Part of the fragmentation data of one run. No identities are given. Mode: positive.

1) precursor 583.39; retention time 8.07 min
583.39 999
554.86 270
472.28 283
434.82 297
423.84 344
282.87 317
282.28 324
277.15 344
230.99 283
226.95 290
224.21 270
222.90 338
189.61 324
158.97 290

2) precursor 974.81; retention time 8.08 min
940.58 198
597.43 198
365.99 237
362.93 413
357.15 211
356.96 250
355.17 211
302.17 207
247.91 194
227.00 228
226.95 999
221.16 198
207.13 258
203.31 224

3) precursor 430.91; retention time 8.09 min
431.26 221
429.32 115
429.25 231
329.21 201
311.29 241
226.95 120
160.98 341
158.96 999
65.15 161
59.61 181

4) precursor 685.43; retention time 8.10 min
685.44 999
685.14 224
683.46 224
683.12 266
648.78 229
643.28 294
636.40 275
629.53 215
466.86 215
418.23 210
319.21 238
314.78 229
213.99 271
186.15 219

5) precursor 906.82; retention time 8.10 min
903.58 225
875.61 202
635.85 195
520.82 206
430.92 454
362.93 267
294.96 198
287.24 198
228.96 214
227.95 175
226.95 999
158.97 522
143.58 202
123.08 179

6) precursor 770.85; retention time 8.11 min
770.61 208
768.64 281
751.32 185
405.19 181
382.22 201
371.18 189
362.91 243
342.83 185
261.15 204
227.95 228
226.95 999
226.62 193
158.96 390
114.83 228

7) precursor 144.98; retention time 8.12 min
145.08 348
133.96 500
132.73 185
132.06 489
131.96 510
131.05 445
123.96 478
121.97 999
118.08 434
111.62 565
105.95 337
103.97 304
103.95 467

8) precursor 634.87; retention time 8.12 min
635.09 195
611.05 171
583.36 174
425.23 188
226.95 999
197.05 195
178.00 203
165.08 181
163.07 195
158.96 427
113.23 167
109.19 164
108.18 188
90.97 181

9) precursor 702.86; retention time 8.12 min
700.59 220
700.52 235
700.46 230
699.54 324
699.48 413
670.43 244
616.75 230
489.41 230
352.18 230
226.95 854
180.10 267
172.94 253
159.00 225
158.96 999

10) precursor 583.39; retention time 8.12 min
583.57 122
583.40 999
495.80 115
343.27 106
333.29 138
330.88 232
319.19 106
255.50 117
244.88 113
226.96 108
195.06 134
184.89 120
158.96 143
123.06 106

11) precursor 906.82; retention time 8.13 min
873.58 190
771.53 186
498.89 322
430.91 438
363.92 198
362.97 194
362.93 553
331.18 198
294.93 244
226.95 999
158.97 438
137.96 186
127.08 231
84.66 219

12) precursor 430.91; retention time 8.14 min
429.33 378
387.33 342
373.25 405
300.89 324
226.94 387
213.07 459
205.02 450
184.89 378
159.96 360
158.96 999
143.08 288
121.41 450
120.88 297
114.75 423

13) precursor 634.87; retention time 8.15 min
610.41 247
602.36 194
531.30 262
371.20 201
331.17 198
293.18 205
292.93 198
226.95 999
211.10 235
207.70 205
158.96 908
144.09 190
57.64 190
57.17 190

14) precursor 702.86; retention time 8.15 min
700.88 119
699.96 116
686.42 143
620.41 121
563.48 143
395.31 119
364.90 129
362.92 199
333.20 114
227.96 116
226.95 999
192.11 119
184.07 119
158.96 352

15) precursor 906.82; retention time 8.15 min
903.71 300
885.58 311
720.73 284
586.27 300
501.19 295
430.91 328
413.23 322
362.92 710
311.34 289
294.94 366
252.91 289
226.95 999
158.96 688
118.95 279

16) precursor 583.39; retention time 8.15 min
583.39 999
559.67 188
520.42 145
393.86 162
389.17 158
355.21 133
334.86 175
281.88 133
263.18 139
262.89 129
227.92 133
193.07 139
142.93 149
106.95 133

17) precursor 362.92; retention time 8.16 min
361.25 396
361.21 264
360.12 377
271.15 405
268.31 415
226.95 405
207.10 424
205.03 85
191.07 396
161.12 292
159.97 415
158.97 999
90.98 377
47.20 198

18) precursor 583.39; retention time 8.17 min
583.39 999
556.82 236
554.04 313
502.77 236
477.62 248
445.28 272
353.14 284
284.86 443
261.13 290
240.93 278
197.04 248
193.08 260
123.04 248
106.95 307

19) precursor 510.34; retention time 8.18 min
510.34 726
510.23 836
491.27 745
466.29 999
405.37 944
385.28 890
373.15 726
371.16 981
347.21 690
342.84 672
279.15 672
243.94 726
240.92 763
188.98 672

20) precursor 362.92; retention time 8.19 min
363.20 416
361.12 479
332.11 323
330.30 333
307.13 219
305.20 385
300.90 354
226.96 395
184.89 208
158.97 999
130.12 572
127.50 458
90.98 260

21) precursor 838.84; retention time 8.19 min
821.56 133
796.81 138
567.07 133
498.91 202
393.30 133
362.92 432
334.28 158
320.93 136
274.14 177
226.95 999
165.16 147
158.96 376
139.12 174
128.96 138

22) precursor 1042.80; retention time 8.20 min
998.63 171
729.28 155
657.44 178
431.92 146
430.91 292
424.91 162
387.20 159
362.94 174
350.24 146
347.19 162
227.98 184
226.95 999
190.05 152
123.17 190

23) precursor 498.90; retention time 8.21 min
497.37 416
429.34 427
371.15 406
357.16 416
250.88 479
235.13 468
230.92 489
226.95 406
184.89 562
162.94 624
158.96 999
111.09 395
91.36 520
90.98 884

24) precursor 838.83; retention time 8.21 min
806.57 150
635.03 132
624.43 132
587.50 134
434.94 147
432.89 132
430.92 163
430.90 222
401.31 134
362.93 194
299.05 147
294.94 178
226.95 999
158.97 467

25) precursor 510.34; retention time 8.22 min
510.35 726
507.32 575
481.24 711
474.08 999
408.80 620
406.86 802
395.68 590
371.19 757
285.85 620
284.91 787
185.89 590
171.08 772
158.96 772
124.12 605

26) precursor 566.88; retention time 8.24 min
566.93 252
417.41 169
365.01 169
349.10 189
333.94 165
297.33 165
226.95 999
192.95 185
185.00 189
160.09 193
159.97 177
158.97 637
90.98 358
84.96 212

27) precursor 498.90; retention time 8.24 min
497.31 432
496.33 345
471.38 269
456.39 251
375.30 275
307.17 257
249.10 368
220.14 263
184.89 502
182.89 286
158.96 999
119.08 280
110.96 292
90.98 286

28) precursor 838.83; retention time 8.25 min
650.37 130
430.91 111
362.93 321
348.50 113
329.25 111
296.88 128
294.95 141
280.94 108
244.94 115
226.95 999
161.02 111
159.00 128
158.97 602
121.30 132

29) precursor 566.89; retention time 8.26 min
564.35 246
532.34 267
470.73 251
372.18 288
325.16 225
298.91 261
296.87 319
286.24 251
252.95 246
227.95 403
226.95 800
208.27 261
158.96 999
80.64 261

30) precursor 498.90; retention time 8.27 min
497.34 269
481.30 257
438.25 239
383.20 305
362.87 263
322.86 257
317.85 245
249.17 257
226.96 467
158.97 999
144.93 257
99.20 269
90.98 299
76.59 233

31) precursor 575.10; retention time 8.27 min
575.35 888
573.51 626
572.50 797
571.61 504
438.27 484
425.66 474
403.30 504
388.86 555
301.21 474
263.13 605
226.95 999
158.96 504
109.10 484
84.70 575

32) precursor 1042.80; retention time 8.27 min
743.91 224
636.84 288
485.31 259
473.00 253
467.30 234
430.91 224
379.29 263
362.92 437
298.92 288
296.94 224
226.95 999
158.97 308
153.99 293
133.98 219

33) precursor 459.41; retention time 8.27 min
459.42 592
459.34 314
459.29 285
457.42 250
457.35 999
457.28 350
456.27 321
313.32 342
302.97 285
247.22 300
237.11 271
184.90 293
137.13 400
120.02 271

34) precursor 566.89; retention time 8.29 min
533.33 150
532.87 147
397.21 123
321.23 161
312.18 132
227.96 123
226.95 999
184.89 126
162.94 185
158.96 843
138.83 144
136.96 161
90.97 147
75.87 129

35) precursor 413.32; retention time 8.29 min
413.70 69
413.39 150
413.31 999
371.16 208
296.93 133
264.90 341
242.89 243
226.25 219
204.06 92
174.48 185
162.94 277
142.96 335
140.96 306
110.63 219

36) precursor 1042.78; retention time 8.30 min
1011.69 214
704.82 218
593.08 256
557.88 231
523.52 248
498.89 340
430.92 420
430.91 638
362.93 269
294.94 210
227.00 218
226.95 999
165.04 214
67.44 218

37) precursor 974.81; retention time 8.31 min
498.92 150
450.11 153
431.96 189
362.93 304
329.24 153
327.18 160
296.93 163
294.94 284
227.96 150
226.95 999
162.94 157
112.26 150
91.85 176
90.98 166

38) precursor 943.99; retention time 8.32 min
738.53 447
472.90 371
362.92 538
361.25 416
359.24 409
337.96 431
320.86 348
313.24 356
305.20 340
277.19 394
236.10 340
226.95 999
223.13 340
158.97 643

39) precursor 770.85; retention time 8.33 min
715.45 113
635.32 116
597.40 118
556.69 122
362.93 147
301.21 120
277.16 125
226.95 999
176.98 116
161.03 142
158.97 752
135.01 113
92.39 122
66.01 138

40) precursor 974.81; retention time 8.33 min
798.53 221
739.69 192
655.56 205
571.08 225
557.94 209
540.76 258
498.91 270
431.92 266
430.91 602
363.93 188
362.93 561
226.95 999
211.25 192
196.61 213

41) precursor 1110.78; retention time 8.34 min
894.16 224
854.69 266
689.58 247
634.86 308
629.26 233
527.05 247
490.37 280
488.00 299
430.91 443
362.93 999
279.61 229
227.96 406
227.94 243
158.96 318

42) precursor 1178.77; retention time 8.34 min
1175.99 484
702.70 428
566.88 666
498.92 642
430.92 468
362.92 476
259.18 389
247.06 404
244.64 404
230.99 373
226.95 999
159.97 460
158.97 531
132.98 389

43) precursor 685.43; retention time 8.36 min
685.64 151
685.44 999
683.64 185
683.61 139
683.43 185
683.17 172
661.95 132
657.00 132
583.35 141
335.27 130
266.18 137
261.17 151
230.93 167
199.07 132

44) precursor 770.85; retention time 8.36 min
740.51 175
714.76 155
541.30 159
510.45 179
501.13 182
362.92 219
321.14 203
309.16 155
226.95 999
192.06 155
171.01 162
158.96 526
129.23 152
118.31 159

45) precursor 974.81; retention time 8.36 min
566.88 195
498.90 188
430.91 579
422.46 293
362.93 357
336.93 176
298.98 184
294.94 282
255.19 176
244.10 229
228.96 210
226.95 999
158.97 263
132.84 203

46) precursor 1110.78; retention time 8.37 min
779.05 223
634.88 250
566.88 468
498.90 422
449.96 322
430.92 336
356.14 227
227.96 277
226.95 999
184.04 213
158.97 422
141.78 223
99.36 254
94.89 281

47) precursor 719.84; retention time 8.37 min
717.80 966
717.49 917
583.39 852
422.93 901
352.20 835
348.92 852
339.17 802
330.88 999
252.87 852
244.89 770
236.16 802
226.96 917
219.18 770
135.00 884

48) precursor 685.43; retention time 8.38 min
685.57 200
685.53 119
685.43 999
683.63 165
620.41 121
592.05 115
489.23 123
454.92 117
442.78 139
334.86 139
308.45 113
158.96 143
146.01 113
109.10 113

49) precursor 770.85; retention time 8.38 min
768.63 147
767.70 144
711.64 169
659.40 172
647.97 156
582.45 162
432.92 150
365.25 162
235.13 199
227.96 156
226.95 999
210.13 156
158.96 515
90.98 181

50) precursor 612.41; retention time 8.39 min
612.68 267
612.52 482
612.41 999
609.87 267
609.78 273
609.74 273
604.34 285
574.61 331
471.38 267
353.13 267
314.80 256
299.08 395
235.13 424
227.01 308

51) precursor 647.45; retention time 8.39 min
647.45 999
645.52 307
614.42 329
612.93 437
577.49 278
480.30 324
435.28 261
302.21 267
301.22 641
286.14 284
258.37 272
256.17 386
243.96 352
174.05 272

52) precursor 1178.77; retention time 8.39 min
937.81 306
777.10 320
739.46 346
634.91 300
566.90 373
467.24 320
437.19 346
430.92 553
362.92 639
301.20 313
294.93 326
226.95 999
180.08 326
84.74 340

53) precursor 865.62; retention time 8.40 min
865.61 999
863.77 278
844.85 324
821.72 278
783.85 291
659.37 318
596.52 298
443.12 298
371.16 384
301.21 609
226.95 490
216.92 298
208.12 311
198.95 278

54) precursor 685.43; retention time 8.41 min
685.64 62
685.57 79
685.54 107
685.43 999
683.57 74
682.96 66
672.68 70
660.60 62
656.81 58
389.19 56
318.17 65
280.97 60
226.95 58
183.11 57

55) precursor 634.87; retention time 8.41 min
634.74 365
632.98 314
616.74 325
610.06 285
597.91 405
432.30 303
257.06 297
255.14 320
226.95 874
223.15 285
165.03 285
158.96 999
104.43 291
97.61 285

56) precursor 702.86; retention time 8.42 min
700.58 239
700.54 380
699.55 225
682.11 256
545.87 221
456.03 230
377.37 270
369.21 358
362.93 261
301.22 296
283.26 230
226.95 999
158.96 654
62.33 230

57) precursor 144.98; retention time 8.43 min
132.07 680
131.96 999
131.06 439
124.16 198
123.96 329
121.97 560
105.96 461
103.95 516
71.45 571
56.83 395
51.04 439

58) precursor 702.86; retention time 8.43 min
702.56 263
699.93 222
686.76 222
670.62 339
650.65 226
589.39 226
435.92 255
371.16 222
362.92 297
226.95 991
196.44 284
168.25 247
160.98 247
158.97 999

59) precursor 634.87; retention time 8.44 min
610.07 123
604.85 126
537.34 119
478.34 154
437.20 142
362.22 119
349.20 123
321.20 126
246.30 112
226.95 999
161.02 116
158.96 534
155.97 116
109.03 112

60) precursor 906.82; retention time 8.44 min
437.18 162
432.93 124
430.92 334
363.93 114
362.93 501
301.21 131
294.93 218
265.99 121
227.96 207
226.95 999
158.96 508
135.06 124
115.79 137
107.96 126

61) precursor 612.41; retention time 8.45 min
612.58 191
612.42 999
610.05 404
609.34 148
608.25 168
530.37 138
487.45 148
434.90 148
262.90 214
243.01 138
196.11 141
158.96 145
155.07 194
133.06 158

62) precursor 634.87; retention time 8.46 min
616.41 162
572.36 183
487.76 179
486.06 169
461.38 169
305.11 193
232.09 190
226.95 778
184.88 162
158.97 999
158.86 197
146.32 172
132.15 253
80.04 162

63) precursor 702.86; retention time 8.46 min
700.39 136
700.01 93
682.11 107
679.76 97
670.09 89
459.33 88
396.40 91
362.93 136
294.95 111
226.95 999
158.97 238
124.07 98
103.00 107
90.98 93

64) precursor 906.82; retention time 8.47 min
810.44 79
506.30 76
496.50 76
430.92 124
362.93 173
362.41 79
350.20 79
342.18 76
249.11 72
228.95 72
226.95 999
158.96 180
73.98 70
59.64 82

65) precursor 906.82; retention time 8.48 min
903.61 170
840.05 152
430.92 286
362.97 149
362.93 298
356.14 146
294.96 152
256.81 173
229.02 155
228.96 203
226.95 999
176.97 182
159.42 176
158.97 265

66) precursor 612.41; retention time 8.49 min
612.57 221
612.42 999
609.48 201
609.40 217
590.71 213
582.36 192
577.87 217
542.74 217
431.37 188
320.87 209
270.98 209
180.99 192
158.96 266
142.21 282

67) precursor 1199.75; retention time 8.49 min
1199.83 999
1199.78 700
1028.31 370
922.55 559
758.70 409
727.18 393
726.90 409
682.45 409
638.81 385
620.26 409
456.19 401
226.95 621
158.98 503
107.97 393

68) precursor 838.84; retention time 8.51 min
702.19 149
687.46 143
637.52 154
611.09 149
558.80 160
430.92 340
362.92 412
230.01 160
228.05 177
226.95 999
223.10 171
158.96 713
135.80 152
54.41 146

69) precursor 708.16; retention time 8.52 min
708.00 445
683.48 537
674.78 445
671.48 428
592.85 462
488.85 445
437.22 504
371.17 915
323.26 453
272.96 445
226.95 999
185.11 479
158.96 806
108.41 647

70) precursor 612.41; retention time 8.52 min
612.42 999
610.44 319
609.43 325
591.98 367
576.88 313
526.35 284
474.22 272
446.29 343
411.27 260
317.31 272
308.91 296
293.13 307
135.01 266
133.98 325

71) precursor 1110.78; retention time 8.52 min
795.70 136
705.51 171
703.39 140
659.82 140
593.86 168
569.44 140
498.90 244
480.81 155
430.92 384
362.92 225
226.95 999
158.99 133
105.65 155
86.69 155

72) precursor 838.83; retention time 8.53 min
838.58 103
808.57 113
773.63 105
631.06 129
594.85 101
566.91 105
430.92 109
407.68 117
362.93 423
226.95 999
158.97 232
144.38 95
90.99 99
67.06 111

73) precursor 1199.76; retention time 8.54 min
1199.76 999
704.79 190
670.53 256
633.91 209
583.54 214
534.82 237
440.56 186
409.77 181
406.95 186
309.16 205
287.08 223
245.08 237
226.95 585
219.19 181

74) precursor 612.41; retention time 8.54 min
612.58 411
612.45 362
612.41 999
610.43 483
609.34 411
591.41 451
591.11 459
515.45 411
347.22 379
270.99 540
226.97 419
156.99 467
134.09 467
51.40 387

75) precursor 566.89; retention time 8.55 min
563.42 287
533.83 241
503.39 247
390.39 276
381.21 224
327.21 258
314.87 230
254.98 270
228.95 276
226.95 798
184.89 241
158.97 999
125.04 253
46.33 299

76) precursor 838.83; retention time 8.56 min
688.08 123
607.35 146
465.23 115
430.92 209
364.93 117
362.93 199
326.13 105
240.18 125
226.95 999
182.58 115
177.78 111
158.97 548
132.43 102
116.73 132

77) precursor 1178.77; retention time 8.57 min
1030.42 260
777.12 234
678.45 234
582.27 291
566.88 343
554.83 234
430.92 437
362.93 525
329.17 270
289.25 234
227.96 250
226.95 999
192.22 250
56.41 229

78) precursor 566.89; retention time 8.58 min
565.35 319
564.41 294
564.34 294
498.05 288
366.92 288
322.35 343
231.07 270
226.95 889
221.18 288
184.88 319
159.97 325
158.96 999
111.60 325
90.99 300

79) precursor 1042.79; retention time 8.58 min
757.24 227
566.88 197
498.88 249
430.91 438
362.93 665
343.10 197
306.41 189
297.00 193
226.95 999
213.16 204
204.07 200
158.96 357
134.12 223
99.07 189

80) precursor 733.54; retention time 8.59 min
733.54 999
706.22 224
705.20 246
697.46 268
686.81 216
678.23 250
471.39 227
440.01 201
430.92 310
399.17 317
279.09 224
253.11 220
226.95 794
58.81 220

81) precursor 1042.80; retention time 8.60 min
686.44 84
671.41 80
566.88 89
560.29 86
430.91 140
412.14 86
369.20 80
362.92 168
294.95 117
227.96 141
226.95 999
176.13 89
158.96 291
106.95 78

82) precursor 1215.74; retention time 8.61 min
1215.81 488
1215.74 999
961.87 440
902.01 464
844.32 448
784.34 344
588.51 344
430.92 360
397.07 376
334.94 440
226.95 591
178.62 336
158.13 400
135.00 376

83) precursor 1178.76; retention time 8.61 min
889.86 439
847.91 422
812.63 439
634.87 585
612.50 374
566.87 666
560.77 430
433.03 414
430.91 650
364.93 536
362.93 471
226.95 999
213.06 357
189.05 357

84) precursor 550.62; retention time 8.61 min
550.63 999
550.38 445
550.32 400
513.82 409
420.87 400
312.73 500
270.29 372
243.13 363
234.01 509
221.15 363
213.12 427
193.09 463
181.08 418
172.11 381

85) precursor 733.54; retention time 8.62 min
733.54 999
731.45 320
731.14 171
730.01 171
703.47 224
689.48 178
667.51 178
561.87 164
448.32 228
439.78 174
353.25 231
226.95 747
163.03 181
158.96 210

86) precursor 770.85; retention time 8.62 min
768.72 98
430.91 91
362.92 196
303.15 77
294.95 166
277.79 86
227.95 156
226.95 999
225.65 86
198.02 88
174.80 80
158.96 608
137.13 77
90.98 128

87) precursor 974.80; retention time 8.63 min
971.07 166
693.85 162
566.92 180
430.91 221
415.19 183
366.95 187
362.93 408
312.00 166
261.09 159
226.95 999
226.69 183
158.96 757
129.18 207
61.70 183

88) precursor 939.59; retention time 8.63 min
939.60 999
796.61 121
749.67 121
642.26 131
573.18 124
412.82 142
294.93 131
280.99 129
253.12 144
228.96 134
226.95 460
205.08 149
186.31 131
158.97 233

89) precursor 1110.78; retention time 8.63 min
892.60 214
850.71 247
833.73 266
733.87 228
634.88 304
566.88 228
498.90 419
498.42 300
437.18 276
430.92 585
362.93 500
226.95 999
221.22 252
204.31 252

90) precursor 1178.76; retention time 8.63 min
945.67 373
829.17 460
770.86 413
702.88 306
674.93 333
570.88 373
566.89 659
497.41 320
430.91 639
362.92 999
231.05 380
226.95 773
158.96 320
150.06 306

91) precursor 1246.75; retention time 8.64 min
732.55 285
567.90 280
515.64 295
515.46 274
442.00 285
431.90 269
430.91 579
362.93 326
227.95 280
226.95 999
201.02 326
200.98 342
158.97 290
122.98 285

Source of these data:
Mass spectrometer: maXis
This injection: run type: blank
Dataset: ICBG Stuffs Upload
